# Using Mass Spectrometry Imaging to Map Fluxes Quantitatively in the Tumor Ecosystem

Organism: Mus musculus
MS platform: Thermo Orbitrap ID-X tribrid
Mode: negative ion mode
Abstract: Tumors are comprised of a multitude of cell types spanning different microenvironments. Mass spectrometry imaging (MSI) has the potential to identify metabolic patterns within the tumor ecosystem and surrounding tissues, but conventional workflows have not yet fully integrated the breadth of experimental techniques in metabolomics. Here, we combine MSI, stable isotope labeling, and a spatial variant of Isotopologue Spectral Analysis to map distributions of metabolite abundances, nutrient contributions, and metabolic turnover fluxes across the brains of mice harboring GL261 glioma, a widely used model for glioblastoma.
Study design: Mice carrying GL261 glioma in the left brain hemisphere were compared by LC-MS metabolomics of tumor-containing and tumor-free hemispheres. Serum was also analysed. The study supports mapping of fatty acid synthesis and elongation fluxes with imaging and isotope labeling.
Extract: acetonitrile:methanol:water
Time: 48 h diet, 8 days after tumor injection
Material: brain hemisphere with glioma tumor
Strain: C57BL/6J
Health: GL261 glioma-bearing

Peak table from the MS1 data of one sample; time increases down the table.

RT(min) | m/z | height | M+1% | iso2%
5.83 | 310.902 | 9.1e3 | 17 | -
5.83 | 118.050 | 8.1e3 | - | -
5.83 | 157.123 | 7.3e3 | - | -
5.83 | 116.927 | 6.9e3 | - | -
5.83 | 156.946 | 6.8e3 | - | -
5.83 | 313.931 | 6.7e3 | - | -
5.83 | 239.077 | 6.1e3 | - | -
5.83 | 176.929 | 5.4e3 | - | -
5.83 | 414.876 | 4.5e3 | 25 | 22
5.83 | 144.975 | 4.3e3 | - | -
5.83 | 178.051 | 4.0e3 | - | -
5.83 | 198.954 | 4.0e3 | - | -
5.83 | 382.995 | 3.4e3 | - | -
5.83 | 92.025 | 3.4e3 | - | -
5.83 | 87.003 | 3.0e3 | - | -
5.83 | 193.035 | 2.8e3 | - | -
5.83 | 119.035 | 2.6e3 | - | -
5.83 | 335.902 | 2.5e3 | - | -
5.83 | 370.869 | 2.4e3 | - | -
5.83 | 350.861 | 2.4e3 | - | -
5.83 | 396.865 | 2.2e3 | - | -
5.83 | 237.950 | 2.1e3 | - | -
5.83 | 405.097 | 2.1e3 | - | -
5.83 | 116.959 | 1.8e3 | - | -
5.83 | 358.880 | 1.7e3 | - | -
5.83 | 255.229 | 1.7e3 | - | -
5.83 | 100.926 | 1.6e3 | - | -
5.83 | 436.858 | 1.5e3 | - | -
5.87 | 383.114 | 2.4e4 | 14 | 3
5.87 | 131.035 | 2.3e4 | 6 | -
5.87 | 76.969 | 2.2e4 | - | -
5.87 | 272.883 | 1.0e4 | - | -
5.87 | 174.957 | 9.1e3 | - | -
5.87 | 179.056 | 8.4e3 | - | -
5.87 | 195.906 | 8.4e3 | 13 | -
5.87 | 270.812 | 6.0e3 | - | -
5.87 | 302.073 | 5.3e3 | - | -
5.87 | 147.028 | 4.9e3 | - | -
5.87 | 267.072 | 4.1e3 | - | -
5.87 | 236.953 | 3.9e3 | - | -
5.87 | 364.985 | 3.8e3 | - | -
5.87 | 96.985 | 3.8e3 | - | -
5.87 | 99.020 | 3.5e3 | - | -
5.87 | 234.923 | 3.3e3 | - | -
5.87 | 217.035 | 3.1e3 | - | -
5.87 | 145.050 | 3.0e3 | - | -
5.87 | 199.025 | 2.7e3 | - | -
5.87 | 273.883 | 2.7e3 | - | -
5.87 | 189.040 | 2.5e3 | - | -
5.87 | 421.028 | 2.4e3 | - | -
5.87 | 149.045 | 2.3e3 | - | -
5.87 | 241.012 | 2.1e3 | - | -
5.87 | 442.963 | 2.1e3 | - | -
5.87 | 296.942 | 1.8e3 | - | -
5.87 | 118.927 | 1.7e3 | - | -
5.87 | 118.918 | 1.6e3 | - | -
5.87 | 390.980 | 1.5e3 | - | -
5.87 | 122.878 | 1.4e3 | - | -
5.90 | 292.016 | 1.3e4 | - | -
5.90 | 242.052 | 8.9e3 | - | -
5.90 | 231.099 | 8.6e3 | - | -
5.90 | 74.025 | 6.3e3 | - | -
5.90 | 265.048 | 4.7e3 | - | -
5.90 | 146.046 | 4.6e3 | - | -
5.90 | 98.025 | 4.4e3 | - | -
5.90 | 335.096 | 3.1e3 | - | -
5.90 | 204.034 | 3.0e3 | - | -
5.90 | 114.934 | 2.8e3 | - | -
5.90 | 201.040 | 2.6e3 | - | -
5.90 | 298.972 | 2.6e3 | - | -
5.90 | 163.025 | 2.3e3 | - | -
5.90 | 114.936 | 2.2e3 | - | -
5.90 | 143.915 | 2.1e3 | - | -
5.90 | 103.999 | 1.8e3 | - | -
5.90 | 266.939 | 1.7e3 | - | -
5.90 | 123.946 | 1.5e3 | - | -
5.90 | 158.044 | 1.5e3 | - | -
5.93 | 297.973 | 2.9e4 | - | -
5.93 | 79.956 | 2.4e4 | - | -
5.93 | 271.004 | 2.3e4 | - | -
5.93 | 80.965 | 5.8e3 | - | -
5.93 | 364.092 | 4.3e3 | - | -
5.93 | 93.973 | 1.6e3 | - | -
5.93 | 188.962 | 1.5e3 | - | -
5.96 | 126.011 | 7.9e3 | - | -
5.99 | 124.004 | 1.3e4 | - | -
6.02 | 126.001 | 2.0e4 | - | -
6.02 | 78.958 | 1.6e4 | 11 | 49
6.02 | 74.025 | 1.5e4 | - | -
6.02 | 164.000 | 5.6e3 | - | -
6.02 | 458.049 | 3.6e3 | - | -
6.02 | 81.961 | 3.3e3 | - | -
6.02 | 346.037 | 3.2e3 | - | -
6.02 | 236.000 | 3.0e3 | - | -
6.02 | 254.034 | 2.6e3 | - | -
6.02 | 96.985 | 2.5e3 | - | -
6.02 | 196.895 | 2.1e3 | - | -
6.02 | 210.910 | 1.9e3 | - | -
6.05 | 106.981 | 2.5e4 | - | -
6.05 | 125.004 | 1.7e4 | - | -
6.05 | 81.953 | 7.2e3 | - | -
6.05 | 110.984 | 6.0e3 | - | -
6.05 | 874.100 | 5.9e3 | - | -
6.05 | 124.013 | 5.7e3 | - | -
6.05 | 445.982 | 5.5e3 | - | -
6.05 | 124.014 | 5.2e3 | - | -
6.05 | 93.019 | 4.6e3 | - | -
6.05 | 75.009 | 4.0e3 | - | -
6.05 | 250.021 | 3.9e3 | - | -
6.05 | 124.000 | 3.5e3 | - | -
6.05 | 124.015 | 3.1e3 | - | -
6.05 | 145.050 | 3.1e3 | - | -
6.05 | 123.999 | 2.9e3 | - | -
6.05 | 207.990 | 2.9e3 | - | -
6.05 | 538.080 | 2.5e3 | - | -
6.05 | 215.020 | 1.5e3 | - | -
6.08 | 721.103 | 2.8e4 | - | -
6.08 | 171.006 | 2.0e4 | - | -
6.08 | 624.069 | 1.7e4 | 11 | -
6.08 | 721.094 | 1.6e4 | 26 | 23
6.08 | 693.122 | 1.4e4 | - | -
6.08 | 846.119 | 1.2e4 | 27 | 25
6.08 | 624.061 | 1.0e4 | - | -
6.08 | 693.114 | 1.0e4 | - | -
6.08 | 134.047 | 9.0e3 | - | -
6.08 | 749.085 | 8.5e3 | - | -
6.08 | 86.514 | 6.0e3 | - | -
6.08 | 167.997 | 5.2e3 | - | -
6.08 | 124.017 | 4.6e3 | - | -
6.08 | 368.037 | 3.9e3 | - | -
6.08 | 178.051 | 3.5e3 | - | -
6.08 | 123.997 | 3.3e3 | - | -
6.08 | 129.055 | 2.9e3 | - | -
6.08 | 149.986 | 2.9e3 | - | -
6.08 | 124.041 | 2.7e3 | - | -
6.08 | 123.972 | 2.3e3 | - | -
6.08 | 123.595 | 1.9e3 | - | -
6.08 | 769.707 | 1.6e3 | - | -
6.11 | 125.008 | 2.6e4 | - | -
6.11 | 130.051 | 2.4e4 | - | -
6.11 | 346.043 | 1.6e4 | - | -
6.11 | 124.002 | 7.8e3 | - | -
6.11 | 164.000 | 7.4e3 | - | -
6.11 | 818.127 | 4.8e3 | - | -
6.11 | 93.973 | 2.6e3 | - | -
6.11 | 124.020 | 2.4e3 | - | -
6.11 | 189.088 | 2.4e3 | - | -
6.11 | 91.030 | 2.2e3 | - | -
6.14 | 152.996 | 1.6e4 | - | -
6.14 | 603.161 | 1.3e4 | - | -
6.14 | 99.045 | 6.0e3 | - | -
6.14 | 74.991 | 5.7e3 | - | -
6.14 | 664.120 | 4.2e3 | - | -
6.14 | 331.555 | 2.3e3 | - | -
6.14 | 127.897 | 2.3e3 | - | -
6.14 | 143.035 | 2.2e3 | - | -
6.17 | 302.101 | 2.4e4 | - | -
6.17 | 145.014 | 1.2e4 | - | -
6.17 | 226.049 | 8.7e3 | - | -
6.17 | 96.970 | 8.2e3 | - | -
6.17 | 316.116 | 7.0e3 | - | -
6.17 | 181.027 | 6.8e3 | - | -
6.17 | 92.022 | 6.1e3 | - | -
6.17 | 191.056 | 4.2e3 | - | -
6.17 | 241.072 | 4.0e3 | - | -
6.17 | 211.025 | 1.9e3 | - | -
6.20 | 242.080 | 2.3e4 | - | -
6.20 | 147.030 | 2.2e4 | - | -
6.20 | 188.054 | 1.4e4 | - | -
6.20 | 563.181 | 1.0e4 | - | -
6.20 | 386.147 | 7.5e3 | - | -
6.20 | 228.081 | 6.7e3 | - | -
6.20 | 125.018 | 6.3e3 | - | -
6.20 | 664.110 | 4.7e3 | - | -
6.20 | 281.249 | 3.4e3 | - | -
6.20 | 143.915 | 1.5e3 | - | -
6.23 | 218.067 | 1.8e4 | - | -
6.23 | 131.059 | 1.3e4 | - | -
6.23 | 161.044 | 1.2e4 | - | -
6.23 | 283.114 | 1.2e4 | - | -
6.23 | 568.211 | 1.0e4 | - | -
6.23 | 152.044 | 8.8e3 | - | -
6.23 | 105.936 | 5.6e3 | - | -
6.23 | 172.958 | 5.2e3 | - | -
6.23 | 98.025 | 5.2e3 | - | -
6.23 | 219.051 | 4.3e3 | - | -
6.23 | 653.143 | 4.2e3 | - | -
6.23 | 89.037 | 4.1e3 | - | -
6.23 | 107.934 | 3.1e3 | - | -
6.23 | 88.045 | 2.7e3 | - | -
6.23 | 179.056 | 2.0e3 | - | -
6.23 | 96.009 | 2.0e3 | - | -
6.23 | 306.096 | 1.8e3 | - | -
6.23 | 86.025 | 1.6e3 | - | -
6.26 | 613.162 | 2.4e4 | 26 | -
6.26 | 392.201 | 1.8e4 | - | -
6.26 | 403.149 | 1.7e4 | - | -
6.26 | 288.066 | 1.3e4 | - | -
6.26 | 328.059 | 1.3e4 | - | -
6.26 | 173.494 | 1.3e4 | - | -
